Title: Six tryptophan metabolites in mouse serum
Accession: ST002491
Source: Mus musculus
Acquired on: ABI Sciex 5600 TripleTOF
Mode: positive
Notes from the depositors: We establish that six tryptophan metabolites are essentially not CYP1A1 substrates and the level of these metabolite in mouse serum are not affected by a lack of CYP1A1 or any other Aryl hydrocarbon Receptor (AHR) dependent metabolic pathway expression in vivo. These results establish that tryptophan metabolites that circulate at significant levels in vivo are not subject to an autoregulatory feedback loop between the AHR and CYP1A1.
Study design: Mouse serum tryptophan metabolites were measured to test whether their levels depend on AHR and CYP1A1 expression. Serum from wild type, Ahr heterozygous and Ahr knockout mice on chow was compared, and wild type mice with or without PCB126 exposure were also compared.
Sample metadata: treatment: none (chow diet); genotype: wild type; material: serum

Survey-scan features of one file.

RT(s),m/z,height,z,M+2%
415,399.2571,7.7e2,-,-
415,794.4293,4.4e2,-,-
415,760.9571,2.9e2,-,-
415,789.4713,2.7e2,-,-
415,461.7929,2.3e2,-,-
415,845.4851,2.3e2,-,-
415,507.6421,2.2e2,3,-
415,251.1257,1.5e2,-,-
415,654.9088,1.5e2,-,-
417,183.1011,1.3e3,-,-
417,330.0753,8.5e2,-,-
417,943.5592,7.1e2,1,-
417,416.2860,6.6e2,-,-
417,137.0955,6.3e2,-,-
417,209.0787,6.3e2,-,-
417,444.3172,4.8e2,-,-
417,151.0749,4.1e2,-,-
417,119.0854,3.5e2,-,-
417,620.8872,3.5e2,2,-
417,873.0043,2.8e2,-,-
417,894.0132,2.2e2,-,-
417,881.5049,1.8e2,-,-
417,117.9343,1.2e2,-,-
417,281.1373,1.0e2,-,-
420,642.8730,6.3e2,2,-
420,774.9408,2.6e2,2,-
422,698.4038,8.3e2,2,-
422,325.2214,3.9e2,-,-
422,435.2203,3.7e2,-,-
422,461.2925,3.5e2,-,-
422,713.4111,3.0e2,2,-
422,225.1103,2.9e2,-,-
422,544.6657,2.5e2,3,-
422,370.2790,1.9e2,-,-
422,60.0439,1.4e2,-,-
422,128.9498,9.5e1,-,-
425,68.0114,9.4e2,-,-
425,109.1005,5.7e2,-,-
425,167.1045,4.3e2,-,-
425,538.8104,3.2e2,-,-
425,582.0214,3.1e2,-,-
425,830.4794,3.0e2,2,-
425,873.5064,2.8e2,-,-
425,655.4032,2.3e2,-,-
425,731.9530,2.2e2,-,-
427,436.1595,1.5e3,-,-
427,419.1332,1.5e3,-,-
427,513.0707,1.0e3,-,-
427,290.1959,9.8e2,-,-
427,227.1268,8.7e2,-,-
427,245.1380,5.5e2,-,-
427,594.3431,5.0e2,2,-
427,361.1842,3.5e2,-,-
427,335.0221,3.3e2,-,-
427,213.1115,3.1e2,-,-
427,676.4217,3.0e2,2,-
427,949.5522,2.6e2,-,-
427,663.3919,1.8e2,-,-
427,576.6905,1.1e2,-,-
430,539.3059,2.1e3,-,-
430,753.9401,8.2e2,2,-
430,824.4797,6.2e2,2,-
430,155.1064,5.9e2,-,-
430,844.4974,5.8e2,-,-
430,649.8790,5.7e2,-,-
430,880.0129,5.1e2,-,-
430,516.8272,4.8e2,2,-
430,572.8624,4.8e2,-,-
430,618.7098,4.6e2,3,-
430,788.4654,4.6e2,-,-
430,384.1171,4.4e2,-,-
430,768.9454,4.2e2,-,-
430,572.3589,4.2e2,-,-
430,984.5741,4.1e2,-,-
430,706.4141,3.9e2,-,-
430,873.0258,3.8e2,-,-
430,525.3299,3.7e2,3,-
430,941.5491,3.7e2,-,-
430,929.5459,3.5e2,-,-
430,655.7288,3.4e2,3,-
430,886.0155,3.3e2,1,-
430,737.9593,3.0e2,-,-
430,843.9849,2.9e2,-,-
430,839.9783,2.5e2,-,-
430,765.9749,2.1e2,-,-
430,691.4052,1.8e2,-,-
430,271.1531,1.7e2,-,-
433,809.4746,8.2e2,2,-
433,177.0900,6.0e2,-,-
433,443.2844,4.9e2,-,-
433,830.4691,4.6e2,-,-
433,488.3045,2.6e2,-,-
433,209.1170,1.5e2,-,-
435,460.3113,6.2e2,-,-
435,899.5256,3.1e2,-,-
435,562.3512,2.7e2,3,-
435,68.9932,1.4e2,-,-
438,865.0078,9.5e2,2,-
438,920.5406,7.6e2,2,-
438,692.7572,5.0e2,3,-
